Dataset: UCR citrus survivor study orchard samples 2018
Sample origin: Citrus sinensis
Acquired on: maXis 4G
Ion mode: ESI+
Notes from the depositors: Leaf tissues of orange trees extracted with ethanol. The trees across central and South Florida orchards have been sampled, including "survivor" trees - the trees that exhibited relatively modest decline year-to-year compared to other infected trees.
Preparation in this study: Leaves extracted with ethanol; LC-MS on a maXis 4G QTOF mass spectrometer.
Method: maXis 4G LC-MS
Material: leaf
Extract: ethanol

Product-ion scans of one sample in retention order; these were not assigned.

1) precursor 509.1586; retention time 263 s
507.251   4.80, 507.223   5.33, 494.186   3.84, 438.211   3.84, 394.120   3.84
300.088   4.63, 299.089   11.44, 292.094   4.46, 284.105   8.73, 283.094   100.00
282.086   6.63, 281.080   52.49, 269.082   10.05, 265.085   13.10, 259.097   5.50
254.991   3.67, 251.069   17.20, 207.069   3.67, 177.055   3.49, 173.087   5.15
163.151   5.50, 163.075   5.24

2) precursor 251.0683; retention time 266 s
251.068   100.00, 233.156   4.75, 215.022   4.39, 179.066   7.21, 166.960   3.69
152.079   6.15, 149.135   6.68, 147.126   6.68, 144.001   8.61, 125.056   5.80
105.033   6.33, 100.048   7.73, 79.056   3.34

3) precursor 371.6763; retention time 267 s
371.677   100.00, 362.672   2.97, 354.168   1.47, 350.162   2.32, 349.663   10.60
342.658   1.31, 341.657   1.37, 341.161   1.51, 340.660   4.51, 336.163   1.24
335.664   1.27, 328.149   3.70, 327.651   7.37, 327.159   1.65, 326.662   1.81
320.652   1.32, 319.148   1.18, 299.142   1.29, 290.133   2.45, 278.128   1.33
270.119   1.54, 177.055   1.32

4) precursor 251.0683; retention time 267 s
251.069   100.00, 247.126   4.26, 232.130   6.30, 209.079   5.28, 195.067   4.43
156.092   4.43, 153.034   5.96, 152.060   4.26, 151.081   7.50, 137.060   6.98
135.108   3.92, 134.996   6.48, 133.052   4.77, 132.019   7.32, 113.058   3.24

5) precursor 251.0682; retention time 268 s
251.071   100.00, 233.120   3.65, 229.077   5.47, 195.106   4.97, 193.082   4.48
193.040   4.48, 186.012   4.15, 175.126   3.81, 165.104   4.31, 162.934   4.15
161.011   6.14, 145.089   4.64, 137.056   5.31, 131.001   9.29, 92.964   6.96

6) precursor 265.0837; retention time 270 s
265.081   100.00, 263.156   14.75, 235.805   10.75, 233.059   14.75, 223.092   13.55
210.076   13.94, 200.065   16.74, 189.052   8.37, 181.127   8.76, 177.044   13.55
169.098   9.56, 167.058   12.74, 159.032   13.55, 141.053   13.94, 141.020   7.17
134.019   18.73, 117.030   15.14, 85.028   13.94

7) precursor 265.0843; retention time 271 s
265.086   100.00, 263.161   54.88, 246.116   12.34, 245.013   16.60, 240.887   11.91
229.088   11.91, 228.056   14.47, 223.092   14.04, 210.037   10.21, 209.112   9.79
203.105   14.04, 195.053   13.62, 192.074   18.30, 185.062   9.36, 178.131   9.36
177.047   11.49, 164.041   19.15, 161.056   15.32, 159.033   19.15, 141.024   16.60
134.062   18.73, 104.069   11.49

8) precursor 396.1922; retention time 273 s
396.192   100.00, 389.192   0.96, 388.178   2.08, 387.680   4.93, 387.187   1.21
383.196   0.71, 382.695   4.09, 382.194   5.12, 374.182   1.52, 373.679   1.81
366.676   1.63, 339.650   0.70, 334.166   1.03, 333.668   1.56, 331.670   0.85
326.160   0.74, 325.651   0.95, 325.159   0.78, 318.164   0.85, 297.139   1.73
288.139   1.20, 233.107   0.70

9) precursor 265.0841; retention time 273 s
265.083   100.00, 253.095   7.99, 245.092   7.78, 234.072   7.34, 229.086   11.02
219.064   8.42, 217.120   5.83, 207.100   5.40, 205.192   7.13, 200.065   11.44
193.123   7.34, 187.121   6.05, 185.058   6.70, 181.059   5.18, 177.049   9.50
159.035   4.32, 152.081   4.75, 151.038   5.40, 141.023   6.70, 134.061   8.64
97.055   5.83, 86.096   9.72

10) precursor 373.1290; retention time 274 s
373.131   100.00, 371.172   3.02, 363.111   3.87, 358.102   4.10, 357.098   8.67
350.036   3.87, 344.083   8.14, 343.080   49.41, 328.048   4.57, 327.048   3.49
315.082   5.04, 296.153   3.25, 278.164   3.18, 223.070   3.95, 216.069   3.80
203.031   5.42, 199.019   3.02, 198.127   3.87, 196.109   3.25, 185.128   4.88
181.015   4.57, 93.066   3.80

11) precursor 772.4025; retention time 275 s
772.392   18.41, 758.380   14.18, 754.430   31.10, 753.431   38.21, 748.418   38.21
747.417   100.00, 634.334   26.98, 578.317   19.90, 577.309   42.02, 522.314   13.23
503.293   31.10, 465.226   17.68, 464.226   18.31, 460.255   13.44, 409.221   14.60
396.694   21.26, 396.196   25.39, 379.198   12.70, 355.155   23.91, 333.192   16.41
331.181   12.60, 226.119   27.42

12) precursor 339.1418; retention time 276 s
339.140   100.00, 307.783   13.76, 274.094   13.45, 252.112   16.52, 245.088   17.43
243.103   24.77, 238.103   12.23, 229.095   27.22, 221.101   27.22, 213.035   12.23
210.063   14.99, 203.182   15.30, 203.076   17.43, 202.075   13.45, 176.086   13.15
175.112   14.06, 171.113   12.84, 171.081   13.45, 165.056   13.15, 153.062   16.52
135.081   18.96, 109.099   24.16

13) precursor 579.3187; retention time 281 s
579.316   76.07, 537.284   7.43, 536.280   8.25, 451.727   18.30, 351.160   12.38
351.132   9.35, 350.142   33.01, 349.144   100.00, 339.076   14.03, 325.126   42.77
321.017   7.29, 285.161   8.39, 275.157   7.70, 273.070   18.02, 271.061   26.83
270.117   8.25, 250.175   9.08, 236.109   14.03, 223.076   10.46, 191.076   7.70
112.109   7.29, 86.096   15.41

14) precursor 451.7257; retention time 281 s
451.726   100.00, 438.228   2.24, 437.731   4.79, 409.223   1.44, 407.196   1.84
403.212   1.38, 402.717   2.81, 402.213   2.61, 381.187   1.92, 368.179   1.41
353.178   3.22, 352.679   3.04, 345.666   3.50, 309.166   1.44, 305.156   2.15
296.133   2.18, 288.120   1.64, 280.139   1.75, 275.105   2.10, 245.125   1.66
229.094   2.27, 180.075   1.41

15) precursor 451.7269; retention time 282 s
451.726   100.00, 443.721   2.94, 442.719   3.22, 438.230   3.26, 437.722   6.84
422.173   2.19, 407.700   2.35, 402.209   3.90, 393.202   2.03, 389.697   2.55
368.179   2.98, 351.209   2.27, 345.666   7.88, 315.677   2.59, 310.154   1.95
231.099   2.63, 229.094   1.87, 225.095   1.95, 223.097   2.43, 214.023   2.07
210.116   1.91, 188.039   1.99

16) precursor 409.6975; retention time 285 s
409.698   100.00, 400.689   1.47, 395.700   2.67, 394.178   1.36, 387.686   1.37
384.670   1.20, 360.682   2.32, 360.185   1.55, 345.169   2.58, 339.662   1.34
339.160   1.43, 338.164   1.18, 330.163   1.39, 325.162   1.45, 316.175   1.10
260.103   1.24, 236.064   1.43, 228.030   1.28, 189.074   1.82, 170.056   1.26
163.018   1.14, 130.064   17.37

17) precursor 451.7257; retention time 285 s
451.726   100.00, 438.228   6.02, 437.728   4.96, 420.709   4.34, 402.717   6.88
402.211   4.90, 381.184   4.59, 353.174   5.08, 352.677   6.82, 345.667   4.84
323.054   2.85, 310.137   4.15, 310.099   3.04, 267.144   4.53, 259.093   3.53
245.113   2.85, 229.090   7.13, 184.045   3.04, 175.071   2.91, 175.040   4.96
168.055   3.78, 134.066   3.10

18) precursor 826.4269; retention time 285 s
826.435   50.83, 802.433   11.09, 727.381   11.09, 628.302   11.46, 528.253   12.02
517.233   10.35, 476.141   14.05, 432.689   13.12, 415.181   24.77, 409.697   19.78
371.108   16.27, 370.158   9.98, 356.154   21.07, 355.153   100.00, 296.135   11.27
284.139   40.11, 256.149   37.16, 217.135   11.46, 177.054   33.84, 159.090   11.65
129.100   12.57, 127.036   14.60

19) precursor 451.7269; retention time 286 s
451.726   100.00, 438.222   4.60, 437.730   6.60, 402.705   6.85, 402.214   8.53
389.202   7.44, 346.168   5.94, 345.668   6.02, 315.657   4.85, 310.149   5.77
287.140   3.59, 281.687   4.01, 274.087   4.01, 267.112   7.94, 243.101   5.10
239.116   4.51, 229.083   4.93, 226.127   3.51, 216.094   3.76, 196.149   4.43
183.113   3.76, 168.064   3.76

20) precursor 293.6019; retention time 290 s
292.098   5.99, 290.049   7.39, 282.105   13.98, 275.207   7.98, 273.090   6.59
269.090   19.56, 264.085   5.39, 252.074   32.32, 251.129   5.39, 251.071   100.00
249.089   7.78, 239.059   6.38, 237.119   6.38, 229.081   7.98, 220.114   6.59
155.038   6.19, 139.073   7.98, 137.038   8.18, 131.001   6.59, 124.008   7.39
123.080   5.19, 95.049   16.37

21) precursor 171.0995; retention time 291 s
171.098   100.00, 155.973   6.21, 143.024   3.96, 142.050   5.52, 134.019   4.65
132.001   9.14, 131.056   5.86, 111.118   6.90, 102.970   6.38, 97.066   5.69
95.047   5.69, 88.017   5.52, 83.080   5.52

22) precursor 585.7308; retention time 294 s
585.730   100.00, 579.258   2.93, 548.692   2.42, 536.722   2.51, 488.375   2.29
423.186   2.38, 361.240   2.46, 355.148   3.66, 346.243   2.93, 346.158   2.93
345.240   20.14, 321.149   2.25, 271.075   2.93, 265.076   5.74, 259.104   2.55
243.166   3.87, 170.057   9.94, 159.092   5.31, 130.064   7.14, 128.048   2.55
125.100   2.25, 81.030   9.90

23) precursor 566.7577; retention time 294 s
535.529   17.80, 443.225   16.53, 442.097   19.91, 365.161   23.30, 339.194   24.16
326.130   17.37, 319.158   19.07, 308.091   90.67, 294.072   16.94, 261.121   18.64
237.123   16.94, 233.127   29.25, 229.116   37.72, 188.936   21.61, 187.038   16.94
159.093   100.00, 156.068   19.91, 136.075   33.47, 130.064   33.89, 117.054   17.80
93.020   17.80, 86.097   50.00

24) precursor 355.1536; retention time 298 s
355.151   100.00, 349.064   3.61, 314.089   3.02, 251.076   3.44, 244.071   3.19
225.047   5.45, 216.028   2.94, 205.039   3.27, 204.039   9.73, 203.034   64.36
190.237   4.03, 185.046   2.94, 185.022   8.22, 177.995   4.19, 163.037   5.79
154.129   6.21, 153.126   11.24, 147.044   4.86, 135.116   9.56, 107.084   4.95
93.070   6.63, 91.052   5.03

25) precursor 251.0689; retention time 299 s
251.069   100.00, 249.131   5.80, 243.070   6.85, 239.063   7.03, 231.110   6.50
230.222   5.98, 223.047   15.47, 220.955   6.85, 217.060   7.91, 215.074   7.91
201.119   6.15, 200.076   8.09, 189.054   5.98, 186.934   5.27, 176.050   5.62
155.063   7.21, 146.994   6.68, 139.038   6.50, 125.068   5.27, 110.977   5.80
95.083   5.80, 90.020   5.98

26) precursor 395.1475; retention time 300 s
395.149   100.00, 393.142   22.62, 393.079   4.89, 384.656   5.38, 383.115   5.50
355.202   5.13, 349.074   5.99, 331.048   9.17, 289.040   5.26, 281.069   5.01
265.135   5.01, 248.051   7.46, 241.038   6.48, 235.043   4.64, 229.094   6.11
225.039   7.46, 218.048   4.77, 193.125   5.62, 182.070   4.64, 157.127   5.01
155.086   5.01, 135.120   9.17

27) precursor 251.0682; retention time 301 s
251.069   100.00, 249.105   7.69, 223.062   5.18, 222.003   6.95, 217.071   7.25
214.047   6.21, 212.098   5.47, 195.070   11.39, 194.052   5.92, 188.078   3.55
182.105   6.95, 181.052   5.03, 175.006   3.99, 168.059   5.18, 166.086   3.55
166.047   4.14, 147.118   3.99, 143.026   7.10, 137.059   5.18, 128.062   5.62
120.088   3.85, 83.081   5.03

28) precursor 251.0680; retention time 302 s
251.068   100.00, 249.101   6.30, 247.044   2.76, 226.087   5.02, 225.012   3.54
217.062   3.35, 210.058   3.64, 195.066   7.09, 189.172   4.03, 187.103   4.03
186.045   2.66, 185.050   3.54, 159.030   3.45, 152.011   3.45, 147.078   3.94
139.117   3.74, 129.924   3.35, 121.095   3.15, 113.059   2.76, 104.075   3.45
84.995   3.35, 84.964   4.72

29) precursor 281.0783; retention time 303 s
281.081   100.00, 264.958   4.91, 264.072   5.95, 263.107   5.95, 261.056   4.76
255.092   3.72, 249.058   4.32, 243.034   5.06, 242.073   7.14, 234.953   6.25
230.027   4.32, 228.078   4.46, 220.100   4.17, 211.080   4.76, 196.066   4.76
180.031   5.95, 145.107   6.10, 135.120   6.99, 114.082   4.17, 107.086   4.32
99.083   4.46, 90.979   11.61

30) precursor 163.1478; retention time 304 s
163.146   100.00, 161.080   32.93, 156.034   80.91, 152.076   14.64, 145.050   17.08
145.036   14.23, 139.055   19.92, 138.034   15.04, 138.020   15.44, 133.058   20.32
131.061   12.19, 129.059   62.99, 121.038   13.01, 120.942   13.42, 117.054   32.10
110.034   14.64, 108.091   13.82, 108.044   21.14, 107.078   15.44, 102.043   16.26
92.023   35.38, 81.068   43.90

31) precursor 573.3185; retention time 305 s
435.136   7.62, 405.114   6.13, 354.094   6.13, 350.142   16.74, 349.145   60.84
346.244   41.70, 345.241   100.00, 343.219   6.88, 329.109   6.88, 286.113   6.13
259.103   7.32, 245.085   7.92, 244.178   13.00, 243.172   55.76, 235.070   7.77
229.083   11.96, 183.099   7.03, 171.063   6.28, 163.148   7.62, 125.055   19.89
107.083   7.32, 81.032   28.86

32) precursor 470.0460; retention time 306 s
470.047   100.00, 378.131   3.76, 350.257   4.30, 342.252   3.22, 339.104   4.07
331.057   3.92, 306.103   3.76, 283.071   8.91, 281.137   3.84, 281.074   6.29
251.078   3.68, 245.120   11.44, 245.085   5.22, 245.067   3.68, 243.102   11.44
242.072   4.22, 229.087   30.69, 195.010   5.91, 194.009   82.67, 189.053   9.36
159.087   3.15, 131.048   3.53

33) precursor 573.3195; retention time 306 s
571.209   25.98, 361.061   12.57, 355.885   6.92, 349.140   49.85, 349.062   9.18
346.235   20.20, 345.242   100.00, 317.925   8.33, 257.068   10.17, 256.057   16.81
245.080   9.46, 244.174   12.29, 243.174   27.54, 238.096   7.77, 229.066   9.18
228.059   11.02, 226.052   7.34, 203.182   7.77, 147.116   8.62, 125.057   29.25
105.036   6.49, 81.031   37.72

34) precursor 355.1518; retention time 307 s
355.154   100.00, 353.137   31.25, 349.061   9.69, 346.148   4.18, 340.011   3.26
337.113   4.01, 333.100   3.17, 331.044   9.19, 321.164   3.76, 305.092   4.93
277.121   3.34, 255.097   5.51, 245.039   3.17, 229.087   5.18, 193.126   5.01
177.055   3.34, 175.042   3.93, 163.039   8.18, 157.067   3.26, 152.142   6.43
125.061   3.59, 84.960   3.34

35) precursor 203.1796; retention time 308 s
203.181   100.00, 192.040   10.79, 191.053   11.43, 180.056   10.47, 178.057   14.92
175.146   11.43, 172.074   11.11, 164.038   13.33, 161.140   15.87, 147.113   11.43
147.045   10.47, 129.961   11.74, 121.100   9.84, 119.083   20.95, 118.064   15.23
109.097   20.31, 107.090   21.26, 96.088   11.74, 95.086   26.66, 85.029   11.11
84.091   9.84, 83.083   19.04

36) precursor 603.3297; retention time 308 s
601.243   11.30, 491.147   10.46, 383.122   11.71, 372.125   16.94, 349.141   100.00
346.246   30.13, 345.239   89.55, 321.070   13.39, 311.003   10.67, 281.079   19.25
277.174   9.83, 275.076   11.09, 272.251   12.98, 259.094   10.67, 243.172   50.44
199.074   12.13, 190.084   9.83, 125.057   41.43, 124.083   9.83, 119.069   9.63
107.086   10.46, 81.031   24.48

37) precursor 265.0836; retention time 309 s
265.086   100.00, 257.007   7.51, 247.211   12.62, 229.089   12.96, 226.045   8.53
222.842   10.24, 222.123   15.36, 220.059   7.51, 213.056   13.65, 209.117   6.82
208.026   8.87, 207.099   12.29, 204.075   17.07, 194.091   11.26, 190.011   15.01
174.062   8.87, 163.067   10.92, 149.020   12.62, 141.021   24.23, 106.036   9.22
85.083   8.53, 84.081   13.31

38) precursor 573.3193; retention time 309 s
402.138   10.00, 350.143   27.88, 349.138   58.74, 349.059   10.21, 346.244   43.41
345.241   100.00, 343.099   10.42, 329.172   11.91, 327.198   24.05, 272.054   10.42
261.182   11.28, 251.068   32.35, 243.174   37.87, 229.093   10.00, 203.180   10.64
200.032   10.00, 163.152   14.47, 141.022   10.21, 125.059   52.34, 95.087   10.42
81.071   13.20, 81.030   34.25

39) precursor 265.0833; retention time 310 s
265.087   100.00, 263.149   7.32, 263.075   8.74, 261.110   6.91, 242.059   7.32
236.982   7.52, 223.168   6.51, 220.070   6.91, 218.058   7.32, 207.134   7.12
201.041   6.71, 201.001   6.51, 200.067   9.75, 195.056   15.44, 189.055   10.36
188.147   6.30, 188.002   6.51, 187.004   6.51, 178.051   8.13, 142.092   12.19
113.064   14.64, 107.086   8.54

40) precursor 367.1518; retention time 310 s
367.149   100.00, 365.113   20.24, 354.017   16.74, 347.073   17.90, 335.141   19.85
333.076   18.29, 323.062   15.17, 313.041   13.62, 294.065   19.46, 291.174   17.13
259.122   14.01, 236.925   18.29, 233.038   13.23, 229.097   18.68, 216.037   13.23
203.028   13.23, 191.146   14.39, 183.110   16.35, 153.066   13.62, 123.040   14.01
111.081   20.62, 81.070   15.17

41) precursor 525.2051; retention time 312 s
525.212   100.00, 502.272   8.93, 472.171   7.98, 442.674   6.86, 383.078   9.89
381.089   6.86, 301.193   6.86, 299.094   18.18, 285.105   7.81, 281.077   42.11
267.104   28.54, 266.081   14.51, 265.084   97.12, 261.104   11.48, 229.087   12.60
197.080   6.86, 195.057   7.98, 166.084   7.34, 149.135   7.50, 116.042   7.98
105.033   51.66, 105.011   11.16

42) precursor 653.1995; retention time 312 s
466.149   1.20, 443.141   2.10, 431.116   1.35, 427.129   4.30, 426.124   24.05
425.122   100.00, 416.094   1.37, 411.103   1.89, 410.098   12.76, 401.068   1.38
397.084   1.79, 396.079   7.18, 395.075   34.25

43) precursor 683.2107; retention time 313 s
466.150   3.41, 458.127   1.03, 427.134   4.18, 426.126   20.89, 425.122   100.00
410.099   8.38, 396.076   4.94, 395.075   29.42

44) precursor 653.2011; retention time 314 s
536.153   1.87, 431.117   1.47, 427.131   4.46, 426.125   19.91, 425.121   100.00
411.098   2.32, 410.097   9.80, 401.066   1.59, 397.089   1.59, 396.078   4.45
395.075   25.66, 233.005   1.03

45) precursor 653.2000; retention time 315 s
466.147   1.24, 443.134   2.06, 427.123   4.81, 426.125   26.66, 425.122   100.00
412.108   1.24, 411.103   1.83, 410.097   14.32, 410.052   1.08, 397.088   1.17
396.079   5.12, 395.074   29.17, 253.103   1.04

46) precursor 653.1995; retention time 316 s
651.405   2.00, 538.183   1.60, 431.125   1.84, 427.123   3.80, 426.196   1.68
426.124   26.73, 426.071   1.52, 425.121   100.00, 425.059   2.44, 411.101   3.00
410.097   11.22, 396.077   4.68, 395.075   30.69, 373.342   1.52, 363.129   1.68
363.017   1.72, 348.107   1.56, 296.264   1.56, 213.104   2.00, 175.074   2.00
140.068   2.44, 107.085   1.48

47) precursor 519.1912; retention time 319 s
519.192   100.00, 431.136   7.67, 417.118   8.73, 416.111   11.84, 415.144   6.12
413.128   4.28, 404.126   5.50, 403.115   6.51, 401.126   12.45, 400.117   5.11
399.114   5.56, 389.118   4.00, 386.103   8.84, 362.138   5.11, 360.123   10.06
274.074   4.56, 273.073   3.72, 265.084   12.29, 260.097   5.95, 259.096   7.73
243.102   4.28, 229.089   5.62

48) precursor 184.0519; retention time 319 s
182.053   17.43, 179.051   19.92, 178.055   14.11, 175.037   25.32, 170.042   100.00
161.037   55.18, 155.974   11.62, 152.065   14.53, 152.031   47.31, 143.026   10.79
141.958   21.58, 140.044   14.94, 133.041   13.70, 131.981   13.70, 129.072   9.96
128.928   5.40, 127.967   8.72, 114.965   13.70, 114.938   14.11, 113.964   12.87
83.086   4.98

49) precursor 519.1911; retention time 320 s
519.193   100.00, 433.160   9.06, 431.131   9.68, 417.115   11.04, 416.110   13.40
412.120   14.76, 404.163   7.07, 403.137   12.28, 402.129   16.99, 401.123   9.80
401.091   10.17, 400.129   19.48, 388.123   8.56, 360.121   13.89, 281.072   14.39
274.074   7.32, 272.048   7.32, 265.081   22.83, 259.098   26.05, 243.100   7.69
202.029   6.57, 189.053   8.31

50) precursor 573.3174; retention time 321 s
517.201   8.73, 409.112   8.16, 379.074   19.74, 355.082   8.16, 350.146   10.63
349.142   62.45, 346.240   20.87, 345.240   100.00, 329.173   10.44, 313.182   9.11
312.060   10.25, 299.170   8.73, 292.184   9.48, 244.176   17.65, 243.175   29.42
183.120   9.68, 177.015   10.06, 154.079   9.48, 130.062   8.73, 108.971   9.30
81.032   23.14, 80.921   7.78

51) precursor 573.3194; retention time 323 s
528.257   5.69, 505.239   5.36, 476.213   5.03, 441.179   5.80, 355.106   5.80
350.146   5.25, 349.142   35.33, 347.249   7.66, 346.246   25.71, 345.239   100.00
323.056   5.36, 321.017   6.35, 252.134   4.81, 251.074   5.91, 244.174   8.53
243.170   50.63, 207.066   5.25, 199.797   5.14, 183.101   10.06, 131.073   5.25
125.057   23.52, 81.030   16.19

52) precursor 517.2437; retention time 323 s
515.237   24.51, 488.150   21.74, 414.193   22.13, 413.191   28.05, 403.122   26.88
395.148   20.15, 383.184   24.11, 365.177   21.34, 305.146   23.32, 288.097   32.81
277.175   20.95, 276.160   26.88, 260.101   20.56, 259.097   100.00, 243.099   28.05
227.086   26.49, 205.049   28.47, 202.054   19.37, 159.082   20.95, 137.055   19.76
100.047   19.37, 95.050   23.32

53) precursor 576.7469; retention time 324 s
576.744   79.49, 537.198   8.67, 463.728   10.27, 433.085   9.20, 350.147   9.91
349.142   100.00, 349.099   8.32, 346.249   34.16, 345.241   93.12, 321.143   10.62
273.074   8.50, 272.061   15.04, 271.062   9.38, 265.080   10.62, 243.170   27.95
229.090   10.09, 180.073   8.67, 143.070   9.74, 130.066   27.44, 125.059   43.02
82.037   8.67, 81.031   37.87

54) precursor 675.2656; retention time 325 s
675.269   73.34, 649.224   11.03, 648.239   10.91, 647.238   15.37, 631.226   27.88
630.225   56.74, 629.223   100.00, 597.204   16.86, 557.196   15.25, 556.196   10.28
525.173   14.00, 524.169   19.95, 500.176   11.03, 498.180   16.72, 497.182   16.24
495.175   10.66, 484.173   9.54, 482.149   14.62, 470.183   13.76, 469.184   15.25
468.175   14.75, 349.146   10.16

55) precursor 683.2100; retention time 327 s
473.135   1.68, 458.135   1.91, 457.141   4.49, 456.134   34.20, 455.132   100.00
455.020   1.25, 441.110   3.82, 440.110   16.28, 426.093   4.75, 425.085   27.95
410.059   1.48, 398.095   1.00, 397.095   1.35, 367.049   1.92

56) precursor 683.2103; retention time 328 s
496.160   1.43, 473.135   1.57, 470.136   1.60, 457.136   2.19, 456.136   32.42
455.132   100.00, 442.111   1.72, 441.115   3.94, 440.109   15.50, 439.095   1.27
427.094   2.44, 426.085   4.45, 425.083   28.03, 410.055   1.55, 397.089   1.66

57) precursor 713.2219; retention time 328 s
496.159   1.73, 473.144   3.03, 471.113   1.26, 457.142   4.13, 456.133   29.37
455.131   100.00, 441.114   3.99, 440.109   13.93, 426.086   3.45, 425.084   18.88
397.085   1.21, 273.078   1.02

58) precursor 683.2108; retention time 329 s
474.141   1.19, 473.145   2.83, 457.140   4.96, 456.138   27.76, 455.133   100.00
441.117   3.56, 440.111   17.52, 427.108   1.97, 426.088   7.93, 425.085   30.49
397.088   1.11, 382.066   1.09, 368.081   1.05, 361.237   1.02, 355.144   1.13
135.116   1.11, 95.086   1.23

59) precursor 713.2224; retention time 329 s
487.143   1.77, 478.152   2.57, 457.140   3.92, 456.135   33.03, 455.132   100.00
441.110   6.19, 440.108   24.18, 427.079   3.33, 426.964   2.36, 426.092   7.04
425.085   35.94, 410.062   2.19, 397.093   2.95, 391.072   1.98, 386.118   2.78
355.151   4.93, 344.071   1.85, 328.016   1.77, 276.073   1.81, 266.087   1.81
254.083   2.36, 230.097   2.82

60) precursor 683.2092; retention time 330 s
572.866   2.96, 554.512   2.85, 476.087   2.79, 466.424   3.08, 457.124   9.47
456.136   17.48, 455.130   100.00, 443.112   4.01, 441.119   2.61, 440.106   9.81
437.192   3.37, 434.142   2.50, 427.102   7.03, 426.081   2.85, 425.086   15.91
355.154   7.78, 344.196   2.67, 326.105   2.61, 323.143   3.37, 228.124   2.56
220.206   3.20, 172.084   2.90
